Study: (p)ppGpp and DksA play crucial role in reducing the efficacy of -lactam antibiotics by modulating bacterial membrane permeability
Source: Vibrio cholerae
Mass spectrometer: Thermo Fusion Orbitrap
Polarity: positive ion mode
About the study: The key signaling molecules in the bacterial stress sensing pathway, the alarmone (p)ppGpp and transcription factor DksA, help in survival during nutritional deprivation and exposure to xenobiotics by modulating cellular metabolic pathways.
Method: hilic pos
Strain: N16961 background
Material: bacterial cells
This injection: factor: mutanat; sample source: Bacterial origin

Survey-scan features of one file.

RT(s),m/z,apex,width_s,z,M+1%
250,338.6881,2.3e4,55,-,-
250,235.1540,1.9e4,269,-,-
250,178.1339,1.6e4,14,-,-
250,446.2385,1.5e4,163,1,28
250,264.7555,1.4e4,53,-,-
250,794.7873,1.2e4,37,-,-
250,864.5282,9.2e3,35,-,-
250,368.2415,8.7e3,39,-,-
250,561.8052,7.4e3,21,-,-
250,758.9199,5.8e3,35,-,-
250,151.0965,5.3e3,9,-,-
250,878.5049,5.2e3,35,-,-
250,172.1526,5.1e3,50,-,-
250,107.0704,4.7e3,43,-,-
252,199.1805,2.8e4,271,-,-
252,114.8939,2.8e4,59,-,-
252,505.8438,1.7e4,25,-,-
252,396.6466,1.6e4,51,-,-
252,259.1037,1.6e4,23,-,-
252,334.1974,1.3e4,14,-,-
252,383.0003,1.2e4,23,-,-
252,563.8023,1.1e4,23,-,-
252,507.8413,1.1e4,21,-,-
252,245.0901,1.0e4,25,-,-
252,866.5253,9.1e3,30,-,-
252,637.7348,9.1e3,25,-,-
252,653.7087,8.8e3,23,-,-
252,581.7738,8.6e3,19,-,-
252,655.7063,7.7e3,23,-,-
252,304.7428,7.3e3,44,-,-
252,215.1254,7.2e3,149,-,-
252,759.2225,6.9e3,87,-,-
252,178.0355,6.2e3,149,-,-
252,200.0230,6.1e3,28,-,-
252,473.8958,5.7e3,21,-,-
252,456.6026,5.3e3,48,-,-
254,138.0662,4.1e4,188,-,-
254,359.2290,2.5e4,14,1,18
254,318.7195,1.5e4,51,-,-
254,485.2577,1.5e4,81,-,-
254,116.8910,1.2e4,59,-,-
254,415.9372,1.2e4,23,-,-
254,684.2031,1.1e4,74,-,-
254,437.6424,6.7e3,50,-,-
254,503.1734,6.7e3,21,-,-
254,502.1895,5.4e3,18,-,-
254,115.0754,5.2e3,87,-,-
255,266.0748,5.0e4,27,1,18
255,355.9813,4.2e4,27,1,11
255,485.1629,3.5e4,21,1,26
255,260.0878,2.5e4,23,-,-
255,525.1344,2.4e4,21,1,22
255,280.0331,2.2e4,25,-,-
255,262.9484,2.2e4,9,-,-
255,355.1361,1.9e4,19,1,18
255,503.8465,1.5e4,25,-,-
255,187.0366,1.2e4,9,-,-
255,188.8253,1.2e4,57,-,-
255,433.9087,8.1e3,19,-,-
255,577.7791,8.0e3,18,-,-
255,448.2542,7.0e3,158,-,-
255,381.2174,6.4e3,66,-,-
255,113.0477,6.3e3,21,-,-
255,108.0557,6.0e3,57,-,-
255,460.2696,5.2e3,23,-,-
255,599.0672,4.9e3,16,-,-
255,511.1941,4.7e3,21,-,-
255,621.7611,4.7e3,18,-,-
257,302.1459,4.1e4,23,-,-
257,345.2134,1.8e4,18,-,-
257,202.1438,1.5e4,30,-,-
257,359.1562,1.3e4,21,-,-
257,309.2275,1.2e4,57,-,-
257,342.0046,1.1e4,23,-,-
257,509.1605,1.1e4,19,-,-
257,579.7765,1.1e4,23,-,-
257,456.9331,7.5e3,25,-,-
257,482.5587,7.3e3,46,-,-
257,254.9668,7.1e3,35,-,-
257,271.8059,6.0e3,51,-,-
257,283.0457,4.8e3,18,-,-
257,324.7115,4.7e3,34,-,-
259,297.0582,1.8e4,126,-,-
259,413.9400,1.7e4,25,-,-
259,392.6522,1.0e4,51,-,-
259,263.1391,9.6e3,21,-,-
259,466.5847,8.4e3,51,-,-
259,203.0811,8.3e3,104,-,-
259,639.7324,7.7e3,21,-,-
259,359.9834,6.8e3,55,-,-
259,602.4708,5.1e3,39,-,-
259,125.1074,5.1e3,16,-,-
259,280.1624,4.7e3,43,-,-
261,250.2013,3.5e4,273,-,-
261,83.0605,1.1e4,85,-,-
261,488.5507,9.3e3,50,-,-
261,298.0437,8.7e3,28,-,-
261,223.9722,8.2e3,7,-,-
261,170.8544,6.8e3,55,-,-
261,300.1303,5.8e3,12,-,-
261,524.3069,4.9e3,32,-,-
261,195.1228,4.8e3,43,-,-
263,114.8928,6.5e4,60,-,-
263,680.4803,2.8e4,131,-,-
263,490.2648,1.5e4,158,-,-
263,347.7358,8.1e3,51,-,-
263,528.5378,6.4e3,39,-,-
264,320.7167,2.2e4,55,-,-
264,394.6494,1.8e4,53,-,-
264,188.0698,1.6e4,7,-,-
264,412.6206,1.6e4,53,-,-
264,213.8472,1.0e4,57,-,-
264,414.6180,9.5e3,53,-,-
264,459.2813,8.8e3,20,-,-
264,340.6855,8.3e3,57,-,-
264,372.2495,7.9e3,16,-,-
264,361.7124,7.7e3,53,-,-
264,522.5974,6.3e3,66,-,-
264,391.8606,5.8e3,23,-,-
264,690.3796,5.7e3,18,-,-
264,616.4472,5.7e3,43,-,-
264,288.1919,5.4e3,21,-,-
264,99.0806,5.3e3,37,-,-
264,187.1264,5.1e3,14,-,-
264,389.0951,4.7e3,23,-,-
266,136.1122,2.8e4,12,-,-
266,353.2224,2.5e4,140,-,-
266,334.6934,2.4e4,57,-,-
266,315.9307,1.9e4,23,-,-
266,470.5792,1.8e4,51,-,-
266,468.5820,1.8e4,53,-,-
266,410.6233,1.6e4,53,-,-
266,484.5559,1.3e4,53,-,-
266,408.6261,1.3e4,44,-,-
266,287.7799,1.2e4,53,-,-
266,82.0527,1.1e4,80,-,-
266,472.5766,1.1e4,55,-,-
266,542.5144,1.1e4,14,-,-
266,560.4859,1.0e4,23,-,-
266,558.4885,8.8e3,35,-,-
266,618.4446,8.6e3,14,-,-
266,664.4572,8.6e3,51,-,-
266,620.4416,8.3e3,20,-,-
266,454.6053,8.1e3,53,-,-
266,337.3143,7.5e3,105,-,-
266,722.5100,7.0e3,55,-,-
266,526.5407,6.5e3,50,-,-
266,421.6683,6.3e3,41,-,-
266,562.4832,6.3e3,27,-,-
266,380.6726,6.3e3,51,-,-
266,282.2792,6.2e3,58,-,-
266,109.0761,5.7e3,135,-,-
266,538.1626,5.7e3,20,-,-
266,502.2649,5.5e3,57,-,-
266,521.7545,5.4e3,16,-,-
266,819.3628,5.1e3,51,-,-
266,548.5066,5.1e3,14,-,-
266,636.4157,4.8e3,21,-,-
266,530.5351,4.7e3,12,-,-
268,402.2124,4.7e4,11,1,21
268,241.9980,3.6e4,25,-,-
268,544.5118,1.0e4,43,-,-
268,546.5092,8.5e3,32,-,-
268,360.9948,8.3e3,32,-,-
268,611.1849,7.4e3,120,-,-
268,389.8633,7.2e3,25,-,-
268,692.3770,7.1e3,23,-,-
268,436.2543,6.9e3,159,-,-
268,495.6010,6.9e3,51,-,-
268,213.1234,6.5e3,21,-,-
268,634.4184,6.1e3,18,-,-
268,306.2429,5.9e3,92,-,-
268,302.3054,5.7e3,28,-,-
268,449.8192,5.6e3,14,-,-
268,346.2225,5.3e3,44,-,-
268,439.6398,5.2e3,27,-,-
268,676.4031,4.9e3,25,-,-
268,510.3275,4.9e3,32,-,-
268,258.1701,4.6e3,11,-,-
270,103.0544,2.6e4,27,-,-
270,681.4838,1.4e4,66,-,-
270,486.5532,1.4e4,46,-,-
270,375.8866,1.0e4,25,-,-
270,363.7098,8.9e3,48,-,-
270,330.2025,8.0e3,69,-,-
270,525.2809,7.6e3,55,-,-
270,317.9282,7.0e3,20,-,-
270,694.3742,6.6e3,18,-,-
270,497.5985,5.8e3,39,-,-
270,511.5749,5.7e3,9,-,-
270,543.9386,5.7e3,11,-,-
270,394.1974,5.2e3,14,-,-
270,159.1129,4.8e3,23,-,-
270,304.0794,4.8e3,11,-,-
271,357.1234,1.8e4,25,-,-
271,505.1836,9.4e3,73,-,-
271,320.0090,8.3e3,16,-,-
271,523.7520,5.8e3,21,-,-
271,301.9540,5.4e3,18,-,-
273,246.1271,1.7e4,35,-,-
